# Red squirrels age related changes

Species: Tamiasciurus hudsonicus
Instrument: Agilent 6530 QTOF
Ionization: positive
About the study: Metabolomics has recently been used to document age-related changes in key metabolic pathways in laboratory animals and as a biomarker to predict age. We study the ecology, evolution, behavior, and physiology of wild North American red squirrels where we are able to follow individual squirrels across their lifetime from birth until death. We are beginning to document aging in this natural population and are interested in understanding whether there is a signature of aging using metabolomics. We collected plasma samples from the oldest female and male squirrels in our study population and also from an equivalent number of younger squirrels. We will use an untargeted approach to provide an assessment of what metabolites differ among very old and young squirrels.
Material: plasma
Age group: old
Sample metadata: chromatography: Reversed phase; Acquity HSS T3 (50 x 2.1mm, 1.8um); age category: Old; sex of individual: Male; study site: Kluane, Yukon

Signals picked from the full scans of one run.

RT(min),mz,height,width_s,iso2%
0.51,110.009,1.4e5,3,-
0.51,151.035,6.3e4,3,17
0.51,111.010,2.4e4,3,-
0.51,112.007,2.1e4,3,-
0.52,146.165,8.1e4,3,-
0.52,147.113,5.5e4,2,-
0.52,133.097,2.2e4,2,-
0.55,702.865,5.5e4,3,-
0.55,770.852,4.7e4,3,-
0.55,838.839,4.4e4,2,-
0.55,906.827,2.8e4,2,-
0.55,974.815,2.0e4,2,-
0.56,226.952,4.2e5,3,1
0.56,90.977,1.6e5,3,-
0.56,158.964,1.2e5,3,-
0.56,430.915,9.8e4,3,-
0.56,362.927,8.0e4,3,2
0.56,498.902,5.6e4,3,-
0.56,242.926,5.4e4,3,-
0.56,566.890,4.9e4,3,-
0.56,634.877,4.1e4,3,-
0.56,294.939,2.7e4,3,-
0.57,216.923,1.1e5,2,32
0.58,206.894,2.4e4,3,-
0.60,296.068,3.0e4,2,-
0.61,280.093,6.2e4,2,-
0.63,383.098,2.0e5,2,3
0.64,118.066,4.5e5,3,-
0.64,151.123,1.6e5,2,-
0.64,140.047,1.1e5,3,-
0.65,61.023,3.6e5,2,-
0.65,257.126,3.1e5,3,-
0.65,193.133,2.2e5,3,-
0.65,76.058,3.9e4,2,-
0.65,121.051,3.7e4,3,-
0.65,136.027,2.4e4,3,-
0.65,146.060,2.0e4,2,-
0.66,154.038,5.2e4,2,-
0.67,132.057,3.2e5,2,-
0.67,249.135,4.9e4,2,-
0.67,178.984,2.7e4,2,-
0.71,193.149,4.4e4,3,-
0.72,162.106,4.9e4,4,-
0.84,135.005,3.1e4,6,-
0.85,148.098,4.4e4,12,-
0.89,118.088,9.6e5,5,1
0.89,72.083,7.2e5,5,-
0.89,140.069,3.9e4,11,-
0.91,130.052,1.3e5,5,-
0.91,152.040,7.2e4,3,-
0.93,204.125,3.8e4,5,-
0.94,139.053,8.4e4,5,-
0.96,130.088,2.0e5,6,-
0.97,159.031,1.1e5,21,-
0.97,204.066,2.4e4,8,-
0.98,182.085,4.8e5,10,1
0.98,165.058,7.1e4,12,-
0.98,295.070,5.0e4,18,2
0.98,136.079,3.3e4,10,-
0.99,150.062,6.6e5,5,5
0.99,133.035,1.1e5,5,-
0.99,104.056,6.0e4,5,5
0.99,175.005,2.6e4,21,-
1.00,231.101,5.7e4,5,4
1.00,318.124,3.0e4,13,3
1.04,146.121,1.5e5,6,-
1.04,215.020,2.6e4,5,-
1.10,137.050,6.7e5,10,-
1.10,404.179,5.6e4,12,8
1.11,123.059,5.2e4,6,-
1.29,153.041,1.1e5,6,2
1.29,160.097,4.5e4,6,-
1.33,204.063,2.6e4,8,-
1.34,182.081,1.2e6,6,1
1.34,165.054,2.0e5,6,-
1.34,136.075,9.3e4,6,-
1.39,307.077,2.4e4,2,-
1.52,154.084,4.1e4,12,-
1.53,132.102,3.8e6,15,1
1.53,86.097,1.8e6,16,-
1.53,291.070,6.4e4,22,-
1.53,307.045,2.1e4,11,-
1.53,560.154,2.1e4,20,-
1.59,559.152,8.3e4,20,-
1.65,218.138,2.6e4,6,2
1.72,131.075,1.0e5,6,-
1.80,177.102,3.0e4,10,-
1.81,445.184,7.8e4,14,-
1.81,160.076,4.7e4,8,-
1.83,153.065,4.7e4,12,-
1.87,152.057,2.7e4,6,-
1.88,137.046,8.2e5,6,-
1.88,269.089,3.4e5,6,2
1.88,537.170,1.6e5,4,5
1.88,284.099,5.7e4,5,2
1.90,428.262,3.5e4,6,5
1.92,214.635,2.9e4,7,-
1.93,162.058,7.3e5,8,4
2.23,209.092,9.2e4,9,10
2.24,192.065,2.7e4,9,-
